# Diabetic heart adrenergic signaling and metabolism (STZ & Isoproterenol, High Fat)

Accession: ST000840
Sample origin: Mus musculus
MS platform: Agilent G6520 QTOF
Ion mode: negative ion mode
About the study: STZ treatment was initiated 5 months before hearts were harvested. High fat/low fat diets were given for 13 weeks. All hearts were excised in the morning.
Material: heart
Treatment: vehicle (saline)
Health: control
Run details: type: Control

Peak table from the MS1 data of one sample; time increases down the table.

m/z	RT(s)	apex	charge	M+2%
841.557	1959	1.0e3	-	-
732.499	1959	9.3e2	-	-
257.919	1959	7.8e2	-	-
247.038	1961	1.1e3	-	-
834.523	1961	8.2e2	-	-
897.586	1962	1.7e3	-	-
285.092	1962	1.3e3	-	-
745.462	1962	9.5e2	-	-
702.486	1962	8.9e2	-	-
816.547	1963	1.1e3	-	-
616.349	1964	8.5e2	-	-
873.574	1965	1.1e3	-	-
751.516	1965	1.1e3	-	-
721.460	1966	8.5e2	-	-
211.073	1967	1.3e3	-	-
732.502	1967	7.8e2	-	-
802.538	1969	1.2e3	-	-
751.514	1969	1.1e3	-	-
208.065	1969	9.6e2	-	-
798.510	1969	9.2e2	-	-
289.051	1970	1.1e3	-	-
652.467	1970	8.9e2	-	-
872.570	1971	3.0e3	-	-
808.561	1972	2.1e3	-	-
711.924	1972	8.9e2	-	-
834.510	1973	1.0e3	-	-
754.512	1973	8.1e2	-	-
329.241	1976	1.3e3	-	-
758.525	1977	1.1e3	-	-
898.585	1977	8.1e2	-	-
835.522	1981	8.5e2	-	-
253.209	1981	8.1e2	-	-
391.274	1981	7.8e2	-	-
329.247	1982	1.1e3	-	-
808.558	1983	2.0e3	-	-
762.507	1983	8.8e2	-	-
233.039	1985	8.2e2	-	-
781.489	1986	9.3e2	-	-
211.074	1988	1.4e3	-	-
745.468	1989	8.3e2	-	-
257.916	1991	9.5e2	-	-
771.548	1991	8.1e2	-	-
275.099	1991	7.8e2	-	-
834.515	1993	1.1e3	-	-
465.113	1994	1.2e3	-	-
271.094	1994	8.4e2	-	-
124.004	1994	8.0e2	-	-
755.493	1994	8.0e2	-	-
802.555	1995	9.7e2	-	-
519.099	1997	1.0e3	-	-
208.065	2000	1.0e3	-	-
329.242	2001	8.6e2	-	-
755.515	2001	7.9e2	-	-
795.540	2002	1.1e3	-	-
325.019	2002	7.9e2	-	-
751.514	2003	1.2e3	-	-
873.585	2003	8.6e2	1	-
232.993	2005	8.3e2	-	-
771.552	2006	1.1e3	-	-
465.121	2006	1.0e3	-	-
862.536	2006	9.0e2	-	-
784.565	2007	3.6e3	-	-
593.557	2007	1.0e3	-	-
834.521	2008	8.5e2	1	-
840.527	2009	1.3e3	-	-
422.220	2009	1.0e3	-	-
232.918	2009	8.9e2	-	-
785.567	2010	1.8e3	-	-
211.075	2010	1.2e3	-	-
777.523	2010	1.0e3	-	-
258.915	2012	2.7e3	-	-
721.462	2012	1.7e3	-	-
824.543	2012	9.8e2	-	-
867.549	2013	9.2e2	-	-
325.025	2014	8.6e2	-	-
762.508	2014	8.4e2	-	-
637.194	2015	1.1e3	-	-
754.521	2016	1.4e3	1	25
282.245	2017	1.3e3	-	-
842.533	2017	1.0e3	-	-
247.039	2018	1.4e3	-	-
880.544	2018	7.8e2	-	-
817.557	2019	1.5e3	-	-
593.354	2019	1.2e3	-	-
146.024	2019	1.1e3	-	-
758.505	2019	9.9e2	-	-
880.560	2021	8.0e2	-	-
727.521	2022	1.9e3	-	-
770.549	2025	1.9e3	-	-
325.027	2025	9.2e2	-	-
779.540	2025	8.4e2	-	-
848.573	2026	3.1e3	1	-
616.350	2027	8.4e2	-	-
329.240	2027	7.7e2	-	-
866.546	2028	1.6e3	-	-
701.489	2028	1.1e3	1	-
758.496	2028	9.5e2	-	-
907.605	2029	8.0e2	-	-
669.563	2030	9.9e2	-	-
600.224	2030	8.1e2	-	-
289.051	2031	1.2e3	-	-
754.527	2032	1.4e3	-	-
327.225	2032	9.5e2	-	-
247.039	2033	1.4e3	-	-
762.501	2033	1.1e3	-	-
631.530	2034	1.7e3	-	-
465.119	2037	1.0e3	-	-
325.026	2038	1.2e3	-	-
700.513	2039	1.3e3	-	-
676.508	2039	1.0e3	-	-
781.526	2039	8.0e2	-	-
600.221	2040	7.9e2	1	-
684.579	2042	1.5e3	-	-
593.358	2042	1.4e3	-	-
657.551	2043	1.7e3	-	-
675.498	2045	2.1e3	1	39
908.584	2046	2.0e3	1	-
882.559	2048	1.4e3	-	-
232.993	2048	9.2e2	-	-
616.851	2048	8.1e2	-	-
325.020	2049	8.8e2	-	-
840.533	2050	9.7e2	-	-
271.094	2050	8.5e2	-	-
873.600	2050	7.8e2	-	-
208.929	2050	7.7e2	-	-
653.460	2051	3.2e3	-	-
652.465	2051	3.2e3	-	-
803.555	2051	8.8e2	-	-
781.537	2051	8.0e2	-	-
247.038	2052	1.4e3	-	-
701.488	2052	1.2e3	1	-
747.485	2052	8.2e2	-	-
804.561	2053	1.3e3	-	-
779.558	2053	9.4e2	-	-
728.531	2053	9.0e2	-	-
325.025	2053	8.5e2	-	-
906.600	2054	1.4e3	-	-
883.563	2054	9.7e2	-	-
728.533	2054	9.2e2	-	-
753.512	2056	9.5e2	-	-
130.989	2056	8.0e2	-	-
677.486	2057	7.8e2	-	-
593.858	2057	7.7e2	-	-
907.603	2060	9.9e2	-	-
779.547	2060	8.4e2	-	-
208.064	2061	8.0e2	-	-
521.098	2061	7.9e2	-	-
271.093	2064	8.9e2	-	-
257.916	2064	8.6e2	-	-
818.551	2065	1.0e3	-	-
777.536	2065	8.5e2	-	-
669.563	2067	1.2e3	-	-
616.351	2067	1.1e3	-	-
617.354	2067	7.9e2	-	-
868.561	2068	8.1e2	-	-
677.476	2070	1.3e3	-	-
784.554	2071	9.7e2	-	-
275.101	2071	8.7e2	-	-
727.529	2072	1.4e3	-	-
794.536	2074	1.2e3	-	-
724.503	2075	1.8e3	-	-
678.464	2077	9.7e2	-	-
821.572	2079	1.3e3	-	-
701.493	2080	1.8e3	-	-
818.550	2081	1.0e3	-	-
247.039	2082	1.6e3	-	-
780.559	2082	1.2e3	-	-
422.219	2088	1.1e3	-	-
444.120	2088	9.4e2	-	-
873.595	2090	1.4e3	-	-
593.862	2090	8.5e2	-	-
779.535	2092	7.9e2	-	-
